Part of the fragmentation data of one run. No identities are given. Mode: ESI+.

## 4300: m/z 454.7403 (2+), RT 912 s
mz,intensity
80.9479,999
82.9449,211
104.9923,72
138.9065,88
140.9036,45
196.8651,58
198.8622,63
220.9094,52

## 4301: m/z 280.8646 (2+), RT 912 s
mz,intensity
80.9479,999
82.9449,509
104.9923,88

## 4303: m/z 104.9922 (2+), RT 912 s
mz,intensity
57.8953,529
57.9229,498
60.6146,605
65.0026,538
66.2066,492
66.9262,537
69.7147,509
72.5433,531
78.1369,610
91.3334,659
97.2900,541
102.8743,573
104.9924,999
109.8564,594
124.1404,724

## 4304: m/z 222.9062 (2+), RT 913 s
mz,intensity
80.9479,985
82.9449,999
104.9924,106

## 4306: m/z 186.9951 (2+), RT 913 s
mz,intensity
104.9924,999

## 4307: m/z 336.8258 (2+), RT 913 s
mz,intensity
80.9479,999
104.9924,76
138.9066,50

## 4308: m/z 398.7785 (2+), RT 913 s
mz,intensity
80.9479,999
82.9449,670
104.9923,87
138.9066,49
140.9036,97
198.8622,39
222.9065,30

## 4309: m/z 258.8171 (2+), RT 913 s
mz,intensity
80.9479,966
82.9449,999
140.9036,49

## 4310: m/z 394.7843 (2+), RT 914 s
mz,intensity
80.9479,999
104.9924,62
138.9066,98
196.8652,42
220.9095,34

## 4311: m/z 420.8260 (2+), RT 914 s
mz,intensity
80.9479,999
82.9449,345
104.9924,310
138.9066,31
140.9036,32
220.9095,32
222.9065,31

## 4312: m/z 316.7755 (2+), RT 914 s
mz,intensity
80.9479,999
82.9449,703
138.9065,31
140.9036,67

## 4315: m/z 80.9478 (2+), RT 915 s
mz,intensity
61.9048,13
61.9235,13
62.9132,14
65.7628,12
78.1393,12
80.9479,999
86.1876,13
91.6220,62
96.5911,15

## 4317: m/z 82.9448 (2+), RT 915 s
mz,intensity
59.4063,11
60.3349,11
65.5537,15
73.6484,12
74.8675,11
82.9449,999
89.3580,13
91.6214,75

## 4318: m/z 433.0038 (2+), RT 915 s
mz,intensity
104.9924,999
186.9955,209

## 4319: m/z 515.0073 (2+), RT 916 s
mz,intensity
104.9924,999
186.9955,679
268.9982,41

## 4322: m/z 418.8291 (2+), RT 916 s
mz,intensity
80.9479,999
90.9767,37
104.9924,632
138.9066,50
186.9955,89
220.9095,54

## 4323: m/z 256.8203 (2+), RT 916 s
mz,intensity
74.0965,34
80.9479,437
82.9449,160
104.9924,65
140.0683,999

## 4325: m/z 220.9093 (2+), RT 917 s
mz,intensity
80.9479,999
104.9924,51

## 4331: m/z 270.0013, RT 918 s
mz,intensity
104.9924,999
105.9957,486

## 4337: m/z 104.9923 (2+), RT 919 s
mz,intensity
50.8042,505
51.2723,425
53.4898,519
59.4782,532
71.2032,610
77.8674,572
90.1297,525
91.6226,999
92.7584,597
96.1980,530
99.3276,521
102.8002,717
120.2516,594

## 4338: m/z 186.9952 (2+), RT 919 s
mz,intensity
104.9924,999

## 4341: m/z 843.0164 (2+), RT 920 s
mz,intensity
104.9923,444
186.9954,999
268.9981,647

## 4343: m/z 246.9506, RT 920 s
mz,intensity
80.9479,31
82.9449,999
104.9924,475

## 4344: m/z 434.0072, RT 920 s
mz,intensity
104.9924,999
105.9957,245
186.9955,158
187.9989,103

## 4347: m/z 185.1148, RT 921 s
mz,intensity
65.9669,10
76.3246,10
78.7807,11
84.6316,10
150.8737,11
168.7681,13
181.3936,11
185.1150,999

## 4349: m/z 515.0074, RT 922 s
mz,intensity
104.9924,999
186.9955,695
268.9982,38

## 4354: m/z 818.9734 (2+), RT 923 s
mz,intensity
80.9479,190
104.9923,568
162.9509,45
186.9954,999
244.9538,475
268.9981,577

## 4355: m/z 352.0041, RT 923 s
mz,intensity
104.9924,999
105.9957,321
186.9955,81
187.9989,80

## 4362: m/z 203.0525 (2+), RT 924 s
mz,intensity
60.0425,5
86.0963,9
101.6482,6
120.0965,6
126.3772,6
148.5192,6
161.9884,8
163.1143,6
172.6846,6
177.0757,6
183.5490,5
185.2292,5
190.3096,6
203.0527,999

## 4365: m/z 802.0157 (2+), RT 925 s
mz,intensity
186.9954,686
268.9981,999
270.0015,32
351.0010,36
433.0043,61

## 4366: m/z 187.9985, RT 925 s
mz,intensity
104.9924,999
105.9957,951

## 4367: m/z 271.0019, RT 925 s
mz,intensity
104.9924,999
105.9957,115
106.9966,466

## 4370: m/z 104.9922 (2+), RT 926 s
mz,intensity
55.5818,557
60.1111,789
60.9347,596
66.2064,650
66.4566,602
69.2932,615
75.0140,672
76.0633,674
81.2335,731
91.6211,999
91.6235,866
102.7467,689
103.3574,734
115.2511,868
117.4962,796
124.8527,701

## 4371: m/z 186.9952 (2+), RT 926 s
mz,intensity
104.9924,999

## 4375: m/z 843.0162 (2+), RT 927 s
mz,intensity
104.9923,451
186.9954,999
268.9981,679

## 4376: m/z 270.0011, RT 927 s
mz,intensity
104.9924,999
105.9957,467

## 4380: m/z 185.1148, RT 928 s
mz,intensity
50.0061,11
58.0772,10
81.9584,11
112.0686,11
185.1149,999

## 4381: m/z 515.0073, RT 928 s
mz,intensity
104.9923,999
186.9954,679
268.9981,40

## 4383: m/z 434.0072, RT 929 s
mz,intensity
104.9924,999
105.9957,254
186.9955,157
187.9988,102

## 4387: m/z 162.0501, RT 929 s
mz,intensity
91.6213,12
162.0502,999

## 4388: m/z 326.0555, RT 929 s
mz,intensity
162.0502,999

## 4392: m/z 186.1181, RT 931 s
mz,intensity
122.0108,11
135.9758,11
180.9263,12
186.1182,999

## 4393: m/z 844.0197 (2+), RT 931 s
mz,intensity
104.9923,526
105.9956,47
186.9953,999
187.9987,230
268.9980,606
270.0014,220

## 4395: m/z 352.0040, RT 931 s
mz,intensity
104.9924,999
105.9957,343
186.9954,77
187.9988,74

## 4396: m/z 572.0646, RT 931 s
mz,intensity
104.9923,50
162.0501,999
186.9954,38
244.0530,36

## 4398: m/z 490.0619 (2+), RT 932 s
mz,intensity
104.9923,33
162.0502,999

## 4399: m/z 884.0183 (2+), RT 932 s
mz,intensity
186.9954,547
268.9981,999
270.0014,36
351.0010,42
433.0043,97

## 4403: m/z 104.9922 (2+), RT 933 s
mz,intensity
51.0500,518
54.2977,549
62.0966,639
64.5104,575
65.2070,586
81.1097,585
87.9166,655
91.6220,999
112.5127,655

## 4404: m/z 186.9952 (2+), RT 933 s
mz,intensity
104.9924,999

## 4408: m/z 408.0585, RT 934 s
mz,intensity
162.0502,999

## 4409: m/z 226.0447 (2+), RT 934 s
mz,intensity
51.0120,13
91.6206,11
91.6238,14
117.9876,11
118.9954,35
167.0315,37
185.1149,269
226.0450,999

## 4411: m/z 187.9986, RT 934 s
mz,intensity
104.9924,999
105.9957,897

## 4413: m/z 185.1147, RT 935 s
mz,intensity
76.0009,12
77.9249,13
103.0492,12
185.1150,999

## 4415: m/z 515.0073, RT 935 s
mz,intensity
104.9923,999
186.9954,691
268.9982,39

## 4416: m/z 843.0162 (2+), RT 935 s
mz,intensity
104.9923,435
186.9954,999
268.9981,655

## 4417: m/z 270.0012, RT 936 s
mz,intensity
104.9924,999
105.9957,510

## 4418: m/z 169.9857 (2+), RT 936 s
mz,intensity
91.6220,31
111.0916,21
169.9859,999
177.6706,5

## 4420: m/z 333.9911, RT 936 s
mz,intensity
169.9859,999

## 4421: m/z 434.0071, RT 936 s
mz,intensity
104.9924,999
105.9957,247
186.9955,158
187.9988,101

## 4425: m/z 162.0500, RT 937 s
mz,intensity
91.6212,12
144.1387,5
162.0502,999

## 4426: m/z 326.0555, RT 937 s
mz,intensity
162.0502,999

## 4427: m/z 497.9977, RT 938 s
mz,intensity
104.9923,32
169.9858,999
251.9886,60

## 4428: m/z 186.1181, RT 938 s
mz,intensity
87.9158,10
149.0134,12
158.1339,11
186.1183,999

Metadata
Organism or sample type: Mus musculus
Instrument: Thermo Exactive Plus Orbitrap
Sample: treatment: medium control (no LPS, complete medium); time: 9 h; material: bone marrow-derived macrophages; method: HILIC, positive mode; genotype: wild type; chromatography: HILIC; XBridge BEH Amide (150 x 2.1mm, 2.5um)
Project: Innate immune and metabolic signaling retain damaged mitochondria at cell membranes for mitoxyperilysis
